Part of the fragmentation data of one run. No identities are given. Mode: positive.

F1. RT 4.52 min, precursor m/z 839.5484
431.270 100
432.273 26
839.548 22
355.257 12
449.280 7
356.260 6
632.401 5
373.267 5
632.904 4
465.244 4
433.275 4
374.270 3
427.317 3
633.406 2

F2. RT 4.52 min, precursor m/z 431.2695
431.269 100
355.258 13
356.261 9
411.213 5
429.224 4
412.217 3
393.202 2
357.263 1
374.269 1
377.239 1
239.176 1
410.758 1
147.115 1
373.267 1

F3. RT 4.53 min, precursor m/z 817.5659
355.257 100
373.267 67
356.260 26
817.565 25
374.270 18
799.555 8
391.277 6
213.160 5
800.559 4
337.247 4
245.150 4
357.263 3
199.145 3
375.273 2

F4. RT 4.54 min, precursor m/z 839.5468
431.269 100
432.272 27
839.547 21
355.257 12
356.260 7
449.279 6
373.266 5
632.401 4
433.276 4
465.243 4
374.270 3
632.903 3
447.233 3
427.316 2

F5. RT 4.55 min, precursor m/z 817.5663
355.257 100
373.267 76
817.567 30
356.261 25
374.271 20
799.556 10
391.277 7
800.560 5
213.160 4
337.247 4
245.150 4
357.264 3
781.546 3
375.272 2

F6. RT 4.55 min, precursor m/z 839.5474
431.269 100
432.272 26
839.548 25
355.257 12
449.279 7
356.261 7
632.402 5
373.268 5
632.905 5
433.277 4
465.244 4
374.271 3

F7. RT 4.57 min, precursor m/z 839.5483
431.270 100
432.272 25
839.548 20
355.258 11
449.278 8
356.261 7
632.401 4
373.268 4
433.276 4
374.270 3
632.900 3
427.316 2
465.247 2
426.317 2

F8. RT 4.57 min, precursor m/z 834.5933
431.270 100
355.257 77
373.267 49
426.315 35
356.262 20
817.568 18
374.271 14
432.273 12
818.568 12
427.316 12
449.282 10
632.400 8
632.900 7
465.244 5

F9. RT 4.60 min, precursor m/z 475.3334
475.329 100
355.259 33
437.270 21
431.273 15
447.243 12
410.252 11
465.243 11
432.277 11
195.137 10
199.146 9
357.277 8
358.285 7
190.812 7
473.284 7

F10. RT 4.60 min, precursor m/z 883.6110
475.333 100
431.272 39
355.257 28
432.271 17
476.334 15
883.614 13
619.755 8
429.227 8
530.216 8
632.392 8
356.230 7
373.274 7
449.274 7
357.269 7

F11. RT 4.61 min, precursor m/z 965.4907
965.497 100
507.125 25
331.095 14
508.128 6
963.483 6
555.254 5
963.547 4
573.280 4
431.268 4
962.471 4
962.993 3
445.124 3
415.122 3
489.130 3

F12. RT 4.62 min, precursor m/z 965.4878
965.495 100
507.125 27
445.126 10
331.095 8
489.113 5
962.497 5
525.129 5
332.104 4
508.128 4
555.259 3
573.262 3
377.039 3
163.065 3
574.296 3

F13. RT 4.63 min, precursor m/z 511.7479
500.242 100
500.742 48
481.082 21
501.247 19
279.027 12
425.094 7
511.752 7
135.119 7
261.024 6
335.016 6
491.743 5
500.693 5
219.010 5
237.027 5

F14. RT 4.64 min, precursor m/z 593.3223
180.100 100
303.166 72
343.161 31
468.240 19
304.170 14
181.103 13
124.074 12
591.307 12
301.148 11
344.163 11
593.323 10
164.068 7
466.226 7
345.171 7

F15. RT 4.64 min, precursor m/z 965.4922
965.493 100
507.128 30
556.262 10
299.066 10
331.105 10
391.109 9
555.255 8
481.298 8
357.264 8
415.086 7
465.255 7
574.290 7
358.306 7
599.596 6

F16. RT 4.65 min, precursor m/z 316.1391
180.099 100
240.052 39
303.164 28
222.040 26
149.056 24
258.062 23
181.102 14
301.151 10
246.144 10
150.061 9
160.038 8
248.967 7
204.029 7
259.154 6

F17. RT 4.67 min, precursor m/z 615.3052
615.304 100
313.147 78
202.082 45
325.147 33
613.292 16
314.148 14
511.190 8
311.131 8
303.169 8
190.081 7
413.226 7
326.152 7
146.056 6
180.100 6

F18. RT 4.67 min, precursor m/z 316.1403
180.098 100
240.051 30
303.167 29
149.057 24
181.106 14
258.062 11
222.039 10
316.139 10
204.034 7
304.169 7
124.073 6
215.054 5
216.193 5
301.152 5

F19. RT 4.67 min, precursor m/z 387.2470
387.245 100
369.233 71
183.119 34
311.199 23
355.254 23
370.244 21
268.176 20
210.134 16
144.060 16
155.083 14
119.082 13
233.149 13
355.656 13
136.918 13

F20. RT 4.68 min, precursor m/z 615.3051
615.304 100
313.149 64
202.081 38
325.146 30
511.198 19
613.290 15
413.229 14
493.188 11
180.101 11
490.221 9
431.234 8
314.152 8
303.164 7
552.219 7

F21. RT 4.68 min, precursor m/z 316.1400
180.099 100
149.056 52
303.167 34
240.051 32
181.105 30
258.062 14
204.031 13
121.083 12
124.072 11
316.139 11
222.040 11
228.053 9
150.060 8
241.059 8

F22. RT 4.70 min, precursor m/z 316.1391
180.100 100
149.057 46
303.162 27
240.054 15
150.057 14
258.060 12
255.152 11
181.104 11
160.042 10
121.089 10
222.040 9
250.892 8
215.212 8
250.245 7

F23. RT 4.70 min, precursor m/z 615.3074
615.305 100
313.149 68
511.194 68
413.233 43
202.081 37
325.151 31
431.242 26
529.203 25
493.184 20
512.199 18
613.283 16
552.222 15
154.929 13
395.217 11

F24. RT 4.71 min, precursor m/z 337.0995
337.100 100
180.098 27
303.166 14
316.141 8
258.061 5
329.107 4
296.042 4
196.059 4
326.162 3
124.068 3
242.135 3
260.065 3
254.076 3
286.137 3

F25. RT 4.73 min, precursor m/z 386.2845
386.284 100
95.085 6
183.167 5
109.100 4
353.245 3
85.027 3
367.331 3
165.161 2
384.328 2
123.113 2
145.047 2
384.251 2
235.172 2
306.877 2

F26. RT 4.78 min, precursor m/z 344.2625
342.259 100
163.070 45
119.084 42
85.026 40
161.127 33
147.115 31
261.179 31
201.161 29
175.146 27
189.162 27
135.116 27
149.136 22
233.152 21
286.123 20

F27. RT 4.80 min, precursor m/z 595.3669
303.168 100
180.099 85
304.169 19
541.332 19
343.163 18
344.166 17
571.226 15
592.313 14
124.076 14
593.323 14
468.244 11
559.357 9
181.100 9
213.160 8

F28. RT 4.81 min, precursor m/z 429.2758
429.275 100
413.297 52
359.691 10
214.168 8
411.276 8
149.071 8
188.154 7
306.201 7
414.301 7
142.078 7
173.072 7
392.283 7
119.081 6
325.251 6

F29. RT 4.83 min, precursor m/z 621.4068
621.412 100
539.998 20
247.931 12
558.010 12
393.963 12
477.974 11
287.945 11
243.943 10
245.935 9
331.945 8
289.938 8
329.952 7
413.975 7
311.946 7

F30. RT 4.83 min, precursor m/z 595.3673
303.164 100
180.099 76
343.163 31
344.166 29
593.327 24
468.247 23
541.326 19
188.068 17
592.306 14
469.246 13
124.073 12
256.968 11
205.098 10
304.166 10

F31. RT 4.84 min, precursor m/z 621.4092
621.411 100
539.998 22
246.915 9
475.984 8
331.954 6
558.010 6
455.975 6
393.968 6
243.939 5
245.939 4
269.935 4
287.941 4
413.975 4
285.944 4

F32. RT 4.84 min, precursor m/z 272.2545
254.245 100
255.246 24
221.136 12
222.145 11
97.065 8
231.130 8
230.143 7
236.233 7
255.212 7
247.291 7
99.992 7
109.098 6
262.148 6
226.240 5

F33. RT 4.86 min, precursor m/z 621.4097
621.410 100
539.997 12
245.936 10
477.983 7
331.947 7
413.969 6
246.918 6
393.964 5
287.942 5
290.923 4
247.930 4
349.959 4
329.957 4
186.958 4

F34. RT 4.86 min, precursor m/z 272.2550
254.244 100
272.253 57
255.253 14
240.155 10
262.146 9
95.083 9
253.137 8
104.068 6
254.202 6
149.005 6
204.093 6
216.144 6
227.090 6
225.134 5

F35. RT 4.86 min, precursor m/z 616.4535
511.195 100
415.251 54
540.000 54
221.144 50
250.909 50
493.178 50
290.927 45
477.981 42
190.948 39
287.943 39
329.956 38
599.424 38
161.131 38
246.918 38

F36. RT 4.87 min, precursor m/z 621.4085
621.409 100
540.002 12
413.969 6
289.937 5
331.951 5
393.961 5
245.936 4
349.958 4
477.986 4
475.988 4
246.917 4
558.012 4
247.928 3
269.936 3

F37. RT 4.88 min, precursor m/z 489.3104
489.313 100
486.809 5
411.282 4
471.308 4
369.017 4
338.274 4
481.207 4
128.050 4
277.061 4
145.075 4
257.285 4
359.912 4
473.140 3
149.008 3

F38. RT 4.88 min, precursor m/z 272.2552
254.243 100
272.258 42
255.249 14
93.069 10
149.015 9
197.098 8
254.285 8
135.118 7
249.162 7
262.098 6
225.133 6
142.026 6
209.122 5
211.134 5

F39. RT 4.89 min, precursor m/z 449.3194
431.304 100
432.310 41
339.261 41
321.250 25
355.267 22
340.266 17
255.208 17
413.296 16
240.180 13
162.131 13
215.170 13
173.078 12
161.127 11
184.094 11

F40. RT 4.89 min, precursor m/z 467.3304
431.308 100
339.266 31
432.309 29
239.173 15
321.250 14
119.085 12
340.283 10
213.162 10
275.205 8
407.064 8
215.178 7
159.116 7
211.148 7
217.156 7

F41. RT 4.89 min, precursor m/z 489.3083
489.311 100
471.304 16
257.230 15
283.290 15
226.115 13
399.228 12
457.219 12
381.653 12
430.500 12
247.051 11
441.129 11
145.047 11
411.970 10
162.021 10

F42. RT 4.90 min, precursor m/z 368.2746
368.273 100
85.027 29
123.115 8
288.194 7
193.199 6
302.339 6
306.668 6
109.101 6
335.230 6
274.922 5
154.997 5
136.078 5
287.939 5
215.164 5

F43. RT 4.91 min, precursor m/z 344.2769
85.027 100
344.275 86
144.101 28
342.257 22
240.232 20
241.234 16
250.129 15
109.102 14
285.201 14
342.205 14
245.017 12
291.124 12
163.076 11
111.079 11

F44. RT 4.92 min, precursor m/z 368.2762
368.278 100
85.026 29
335.195 8
310.200 7
165.136 7
342.912 6
365.945 6
301.160 5
134.100 5
221.010 5
111.077 5
249.153 5
308.055 5
233.108 5

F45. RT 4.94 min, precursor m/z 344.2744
344.274 100
85.027 35
285.207 6
163.075 2
286.207 2
130.079 1
342.151 1
325.256 1
306.065 1
164.075 1
187.150 1
142.037 1
323.742 1
275.159 1

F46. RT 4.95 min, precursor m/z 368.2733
368.274 100
85.028 52
129.078 6
161.141 6
334.231 5
341.241 5
212.984 5
157.051 5
163.145 5
335.257 5
354.874 5
315.184 4
347.174 4
277.263 4

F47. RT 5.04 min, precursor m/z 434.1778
119.084 100
135.078 51
415.208 31
367.143 27
281.132 25
300.109 23
120.085 14
416.204 9
147.062 8
136.081 7
434.180 7
107.084 6
166.039 6
282.136 4

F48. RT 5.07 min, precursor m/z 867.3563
453.156 100
454.164 30
437.184 19
455.151 14
150.125 7
454.216 6
775.129 6
451.228 5
473.312 5
317.957 4
156.993 4
500.178 4
641.177 4
765.469 4

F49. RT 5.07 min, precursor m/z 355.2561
95.089 100
85.027 75
226.164 71
297.200 53
131.081 52
173.129 52
248.166 48
177.160 47
337.238 45
91.051 42
177.123 42
352.841 42
133.095 40
305.886 39

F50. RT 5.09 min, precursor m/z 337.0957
337.099 100
335.220 6
319.226 5
298.129 4
313.955 4
165.005 4
239.087 4
136.009 3
235.106 3
132.984 3
335.077 3
181.103 3
323.162 3
129.098 3

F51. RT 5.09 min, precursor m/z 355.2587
355.259 100
85.026 14
93.068 12
309.241 12
318.170 12
353.184 11
143.085 11
262.091 11
105.069 10
129.099 10
283.969 10
304.673 10
131.084 10
247.123 9

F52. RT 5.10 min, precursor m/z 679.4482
679.453 100
437.192 11
517.090 9
654.013 9
337.102 8
245.801 8
539.202 8
672.353 8
138.054 8
600.199 8
129.099 7
205.187 7
674.269 7
236.863 7

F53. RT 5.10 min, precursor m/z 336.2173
151.058 100
295.054 83
192.978 72
275.142 65
209.115 59
163.108 57
302.195 57
324.134 54
325.117 54
75.063 52
196.167 50
313.180 48
270.993 46
179.969 43

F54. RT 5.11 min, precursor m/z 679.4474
679.449 100
605.845 4
333.091 3
586.735 3
632.029 3
539.525 3
296.975 3
641.152 3
404.443 3
623.149 2
337.112 2
676.318 2
447.193 2
162.919 2

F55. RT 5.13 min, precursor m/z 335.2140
126.019 100
182.057 78
126.085 69
255.176 65
275.079 63
319.223 61
189.970 57
262.007 57
315.125 55
133.060 53
245.143 53
333.198 53
239.058 49
272.067 49

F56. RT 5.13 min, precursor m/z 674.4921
674.489 100
672.184 68
612.296 45
638.995 45
566.269 43
129.102 41
518.196 41
350.069 39
318.118 38
484.151 38
573.220 36
208.088 35
302.156 35
417.268 35

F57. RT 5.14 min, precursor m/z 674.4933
674.502 100
89.061 32
671.180 32
184.070 26
390.092 24
544.318 24
172.938 23
445.262 23
552.073 23
127.038 22
284.114 22
309.137 22
541.112 22
569.881 22

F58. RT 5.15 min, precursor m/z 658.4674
117.090 100
175.129 43
233.173 43
291.207 16
349.249 15
257.170 14
177.129 13
292.054 13
579.481 13
115.073 12
355.212 11
233.134 11
239.114 10
280.124 10

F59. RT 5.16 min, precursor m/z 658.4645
357.274 100
117.090 83
175.133 79
358.271 33
449.245 30
431.238 21
115.072 20
450.258 20
291.210 17
195.077 17
335.203 17
428.307 14
275.201 13
449.167 12

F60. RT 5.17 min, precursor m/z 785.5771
357.273 100
358.276 27
375.283 14
376.286 4
275.197 3
215.176 3
339.263 3
161.130 3
195.136 3
359.279 3
175.146 3
247.165 3
201.161 2
149.131 2

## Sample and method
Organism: Homo sapiens
Acquired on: impact
Material: feces
Time: day 2
Clinical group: healthy
Extract: ethanol-water (9:1)
Method: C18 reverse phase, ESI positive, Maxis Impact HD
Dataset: Malawi Legume Study
